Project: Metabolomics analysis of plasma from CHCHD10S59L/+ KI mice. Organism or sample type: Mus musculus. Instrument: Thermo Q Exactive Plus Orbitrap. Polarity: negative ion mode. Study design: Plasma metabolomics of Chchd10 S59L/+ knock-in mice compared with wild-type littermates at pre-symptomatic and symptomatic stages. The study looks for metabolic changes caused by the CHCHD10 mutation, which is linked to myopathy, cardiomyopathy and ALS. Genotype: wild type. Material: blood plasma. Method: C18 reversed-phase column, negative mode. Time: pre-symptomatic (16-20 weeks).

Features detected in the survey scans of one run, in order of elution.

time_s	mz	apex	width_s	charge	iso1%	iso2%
733	269.213	6.4e5	5	1	19	-
733	469.297	2.9e5	4	1	36	-
733	396.892	2.6e5	31	-	-	-
733	257.213	9.4e5	6	1	17	-
733	502.249	2.8e5	6	1	32	-
734	452.924	6.4e5	41	-	-	-
734	377.162	6.3e5	8	-	-	-
734	514.894	4.4e5	16	-	-	-
734	192.928	4.1e5	78	-	-	-
734	457.333	4.0e5	3	1	36	-
735	417.229	8.6e5	3	1	30	-
735	533.310	2.9e5	2	1	33	-
735	445.150	1.9e5	7	-	-	-
735	362.942	1.8e5	47	-	-	-
735	171.102	6.1e5	10	-	-	-
736	342.265	1.3e6	2	1	22	-
736	316.258	3.3e5	3	-	-	-
736	784.220	2.5e5	2	1	35	-
736	728.331	2.7e5	4	1	39	-
736	441.250	2.0e5	4	-	-	-
736	716.233	7.2e5	3	1	36	-
736	483.364	3.2e5	4	-	-	-
736	279.197	3.1e5	2	-	-	-
736	780.218	2.6e5	2	-	-	-
736	317.212	2.5e5	2	-	-	-
736	485.328	2.4e5	2	-	-	-
736	187.941	1.8e5	16	-	-	-
736	371.245	4.6e5	2	-	-	-
736	492.244	4.5e5	4	1	35	-
736	132.867	3.4e5	5	-	-	-
737	642.228	8.0e5	6	1	39	-
737	256.156	4.7e5	5	-	-	-
737	718.248	1.0e6	4	1	33	-
737	596.334	5.4e5	4	-	-	-
737	710.216	4.5e5	3	-	-	-
737	786.236	4.1e5	3	-	-	-
737	572.244	4.0e5	2	-	-	-
737	652.264	3.4e5	7	-	-	-
737	640.231	2.0e5	1	-	-	-
737	649.248	6.1e5	5	-	-	-
